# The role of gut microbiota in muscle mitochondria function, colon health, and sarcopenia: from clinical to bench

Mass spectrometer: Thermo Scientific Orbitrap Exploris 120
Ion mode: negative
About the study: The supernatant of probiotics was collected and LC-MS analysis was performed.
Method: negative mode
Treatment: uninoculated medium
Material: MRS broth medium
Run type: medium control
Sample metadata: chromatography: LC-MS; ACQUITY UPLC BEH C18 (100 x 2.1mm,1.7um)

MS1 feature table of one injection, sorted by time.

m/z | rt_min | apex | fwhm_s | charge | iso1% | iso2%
326.1 | 5.33 | 1.1e5 | 16 | - | - | -
289.0 | 5.33 | 4.8e4 | 13 | - | - | -
292.1 | 5.34 | 1.6e5 | 8 | - | - | -
297.2 | 5.34 | 6.1e4 | 16 | - | - | -
188.1 | 5.35 | 8.7e4 | 14 | - | - | -
146.0 | 5.36 | 4.6e5 | 17 | - | - | -
154.1 | 5.36 | 1.9e5 | 16 | - | - | -
232.9 | 5.36 | 1.3e5 | 17 | - | - | -
256.2 | 5.36 | 6.8e4 | 3 | - | - | -
283.3 | 5.38 | 2.0e5 | 8 | 1 | 23 | -
327.2 | 5.38 | 1.2e5 | 6 | - | - | -
272.9 | 5.38 | 4.9e4 | 17 | - | - | -
155.0 | 5.39 | 3.8e5 | 36 | - | - | -
293.2 | 5.39 | 1.8e5 | 11 | - | - | -
361.0 | 5.39 | 8.8e4 | 11 | - | - | -
236.1 | 5.39 | 6.9e4 | 16 | - | - | -
208.9 | 5.41 | 5.7e4 | 26 | - | - | -
336.9 | 5.42 | 3.3e5 | 14 | 1 | 24 | 17
283.0 | 5.42 | 1.4e5 | 12 | 1 | 31 | -
197.0 | 5.42 | 1.4e5 | 13 | - | - | -
301.0 | 5.42 | 9.9e4 | 11 | - | - | -
335.9 | 5.42 | 8.1e4 | 34 | - | - | -
221.1 | 5.45 | 9.7e4 | 6 | - | - | -
176.1 | 5.48 | 1.2e5 | 11 | - | - | -
256.2 | 5.49 | 6.7e4 | 12 | - | - | -
283.3 | 5.51 | 1.9e5 | 4 | 1 | 18 | -
106.0 | 5.59 | 1.3e5 | 11 | - | - | -
283.3 | 5.60 | 1.9e5 | 5 | - | - | -
327.2 | 5.60 | 6.6e4 | 17 | - | - | -
293.2 | 5.63 | 1.0e5 | 16 | - | - | -
281.2 | 5.66 | 5.9e4 | 8 | - | - | -
215.0 | 5.71 | 7.4e4 | 23 | - | - | -
256.2 | 5.73 | 7.0e4 | 19 | - | - | -
281.2 | 5.77 | 5.2e4 | 4 | - | - | -
106.0 | 5.82 | 6.6e4 | 5 | - | - | -
293.2 | 5.96 | 1.4e5 | 6 | - | - | -
